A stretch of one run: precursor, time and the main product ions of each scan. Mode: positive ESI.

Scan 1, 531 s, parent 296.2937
296.2973 : 100
111.1175 : 36
142.1275 : 31
279.2258 : 30
167.1116 : 30
261.2248 : 28
259.1288 : 26
159.0656 : 24
294.1810 : 23
208.1003 : 23
249.1741 : 23
237.2153 : 21
254.2795 : 18
277.2070 : 15
280.1566 : 8
237.1441 : 4

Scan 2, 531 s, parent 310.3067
268.2946 : 100
272.8779 : 86
237.0841 : 84
240.1236 : 70
204.1283 : 55
268.1709 : 53
293.2841 : 53
288.1024 : 52
139.1070 : 47
269.1345 : 39
188.0959 : 38

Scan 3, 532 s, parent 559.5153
243.1199 : 100
497.0814 : 86
166.0485 : 78
273.2520 : 76
557.5618 : 76
481.0026 : 52
235.2462 : 13

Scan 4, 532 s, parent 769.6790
769.6749 : 100
197.0134 : 25
179.0000 : 24
164.9823 : 18
229.0014 : 16
213.0018 : 12
180.9818 : 11
215.9842 : 10
194.9892 : 10
198.9909 : 7
767.6854 : 6
214.9774 : 6
165.9778 : 6
197.9665 : 5
231.0191 : 5
253.0088 : 5
767.7289 : 5
765.6927 : 5
698.9612 : 4
281.1024 : 4
179.9959 : 4
178.9619 : 4
280.0760 : 4
766.8103 : 4
567.8765 : 4
765.1933 : 3
265.0674 : 3
436.2577 : 3
686.5899 : 3
279.0819 : 3
767.8139 : 3
606.5222 : 3
677.0671 : 3
767.4874 : 3
490.3169 : 2
218.2246 : 2

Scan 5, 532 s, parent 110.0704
110.0723 : 100
109.0798 : 30

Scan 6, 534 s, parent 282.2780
282.2765 : 100
196.1296 : 29
240.2391 : 27
191.0992 : 22
241.1341 : 19

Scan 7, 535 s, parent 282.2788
282.2816 : 100
109.1018 : 21
265.2126 : 20
240.2697 : 19
140.0342 : 19
213.8880 : 17
245.2248 : 16
215.8911 : 15
241.2749 : 11

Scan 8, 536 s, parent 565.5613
565.5634 : 100
282.2785 : 57
310.3116 : 55
327.3475 : 12
309.3281 : 10
281.2985 : 8
283.2829 : 8
299.3146 : 8
508.9688 : 7
229.1529 : 6
311.3341 : 5
327.3074 : 5
563.3977 : 5
508.9180 : 4
563.1274 : 4
546.2761 : 3
312.3163 : 3
547.5487 : 3
283.3102 : 3
311.1461 : 2

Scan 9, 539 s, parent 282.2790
135.1211 : 100
101.0987 : 89
96.0790 : 86
97.0959 : 75
266.1080 : 71
240.2677 : 68
240.1625 : 64
99.0447 : 58

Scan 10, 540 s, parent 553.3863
553.3912 : 100
550.6324 : 23
550.6699 : 20
313.1821 : 17
551.6563 : 17
314.2017 : 16
93.0720 : 15
282.2955 : 13
297.2494 : 12
340.2613 : 11
269.2494 : 10
463.4873 : 9
315.2115 : 8
551.7094 : 8
161.1006 : 8
551.2811 : 7
355.0797 : 4
551.5252 : 4
551.5920 : 3
123.1162 : 2
181.0403 : 1

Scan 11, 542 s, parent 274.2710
198.0217 : 100
258.0553 : 64
80.9456 : 62
123.0899 : 58
184.1144 : 50
164.0783 : 48

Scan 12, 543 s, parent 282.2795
151.1516 : 100
240.2623 : 99
141.9807 : 93
238.2125 : 89
83.0852 : 88
264.1251 : 81
234.2225 : 75
153.1591 : 63
242.8448 : 54
259.9011 : 45

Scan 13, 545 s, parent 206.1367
206.1380 : 100
85.0682 : 21
124.1134 : 14
190.0935 : 14
177.1064 : 13
188.1337 : 13
102.0547 : 12
123.0559 : 10
165.1051 : 7
188.1146 : 6
164.0672 : 5
148.0874 : 3

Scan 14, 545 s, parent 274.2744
256.2564 : 100
99.0816 : 99
270.9733 : 39
203.1798 : 30

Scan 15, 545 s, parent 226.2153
125.1219 : 100
183.9958 : 34

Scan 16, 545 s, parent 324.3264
324.3257 : 100
269.1416 : 29
282.3035 : 21
213.1457 : 15
280.2319 : 5

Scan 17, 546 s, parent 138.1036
120.0476 : 100
80.9450 : 86
79.0273 : 59
126.0613 : 14

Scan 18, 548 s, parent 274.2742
274.2708 : 100
126.0949 : 12
201.0728 : 8
215.1232 : 8
149.1040 : 7

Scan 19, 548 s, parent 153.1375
153.1393 : 100
110.0705 : 29
135.0558 : 23

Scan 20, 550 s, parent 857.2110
857.2060 : 100
855.1829 : 79
855.2217 : 71
372.0933 : 32
389.2578 : 23
506.1017 : 21
286.0322 : 19
854.7617 : 18
390.3169 : 17
231.1562 : 17
272.0009 : 15
356.0703 : 15
660.8806 : 15
252.9970 : 14
267.9909 : 14
448.1157 : 14
773.5913 : 14
297.0905 : 13
552.2808 : 13
220.9932 : 12
431.0774 : 12
506.9921 : 11
716.5116 : 11
712.8186 : 10
855.6985 : 10
855.6243 : 8
855.4983 : 8
357.0513 : 7
842.5489 : 7
853.2261 : 7
635.3580 : 6
604.0765 : 6
204.8637 : 5
853.2700 : 5
233.1700 : 4

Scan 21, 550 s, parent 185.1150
115.9663 : 100
143.9593 : 93
138.0855 : 86
163.9679 : 26

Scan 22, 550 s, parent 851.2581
371.0950 : 100
808.0116 : 77
445.1246 : 73
355.0658 : 63
372.1075 : 52
373.0868 : 50
267.0078 : 32
281.0531 : 27
372.0504 : 20
268.0064 : 18
815.2036 : 18
283.0504 : 17
575.4404 : 17
299.0712 : 17
359.0203 : 16
356.0838 : 16
817.2124 : 16
207.0290 : 15
287.2578 : 15
577.1211 : 15
583.9756 : 15
404.1512 : 14
447.0894 : 14
283.0352 : 14
297.0800 : 14
342.0219 : 13
223.0681 : 13
521.1360 : 13
301.0689 : 12
800.1738 : 12
522.1257 : 12
268.9923 : 11
357.0747 : 11
341.0298 : 11
445.0678 : 11
224.0774 : 11

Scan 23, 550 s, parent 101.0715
101.0702 : 100
82.9407 : 10

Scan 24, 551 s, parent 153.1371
153.1395 : 100
96.0643 : 34
110.0802 : 26
135.0587 : 22
110.0975 : 15

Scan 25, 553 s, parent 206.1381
206.1349 : 100
165.1037 : 22
138.0979 : 12
76.0748 : 10
188.1275 : 9
170.1143 : 7

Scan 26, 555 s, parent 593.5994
310.3028 : 100
311.3079 : 55
309.3209 : 38
327.3296 : 30
328.3036 : 10
328.3424 : 9
576.5927 : 9
299.0597 : 9
101.0709 : 9
328.3845 : 7
309.2940 : 6
281.2885 : 5
374.1028 : 5

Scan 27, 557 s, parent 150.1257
125.0778 : 100
91.0501 : 48
80.9471 : 47
110.0782 : 16

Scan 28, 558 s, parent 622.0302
540.0067 : 100
455.9891 : 99
393.9826 : 66
283.9490 : 63
229.9407 : 62
252.2719 : 55
205.1813 : 51
289.9386 : 50
247.9415 : 49
416.9775 : 49
291.9418 : 48
391.9739 : 45
287.9844 : 44
252.9946 : 41
336.9359 : 41
268.9316 : 41
333.9538 : 38
396.9514 : 38
348.9501 : 38
330.9590 : 32
396.0992 : 32
414.9679 : 32
569.3663 : 30
349.9174 : 23
413.9834 : 21

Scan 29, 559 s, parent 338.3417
103.0793 : 100
86.0566 : 98
321.3344 : 97
109.1078 : 96
170.1604 : 95
304.3113 : 92
207.2121 : 86
322.3518 : 82
97.0574 : 80
184.1759 : 75
293.1449 : 67
321.3036 : 65
265.2658 : 63
93.0739 : 59
321.2229 : 57
248.1686 : 54
336.3459 : 51
139.0965 : 50
293.0438 : 50
322.3219 : 50
303.3005 : 49
125.1275 : 46
100.0625 : 44
139.1129 : 38
241.2466 : 35
319.2291 : 28

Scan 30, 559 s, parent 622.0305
622.0278 : 100
475.9825 : 12
329.9644 : 9
270.9837 : 9
352.9614 : 8
575.5349 : 7
248.9182 : 7
186.0740 : 7
393.9428 : 7
350.9804 : 7
618.5739 : 7
558.0258 : 7
554.6129 : 6
310.3171 : 5
335.9585 : 5
541.0194 : 5
170.0888 : 5
310.9841 : 5
267.9399 : 5
559.5035 : 5
415.9936 : 3
477.9838 : 3
563.3102 : 2

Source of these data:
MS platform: maXis
Run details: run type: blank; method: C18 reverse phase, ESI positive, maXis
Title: Children Saliva
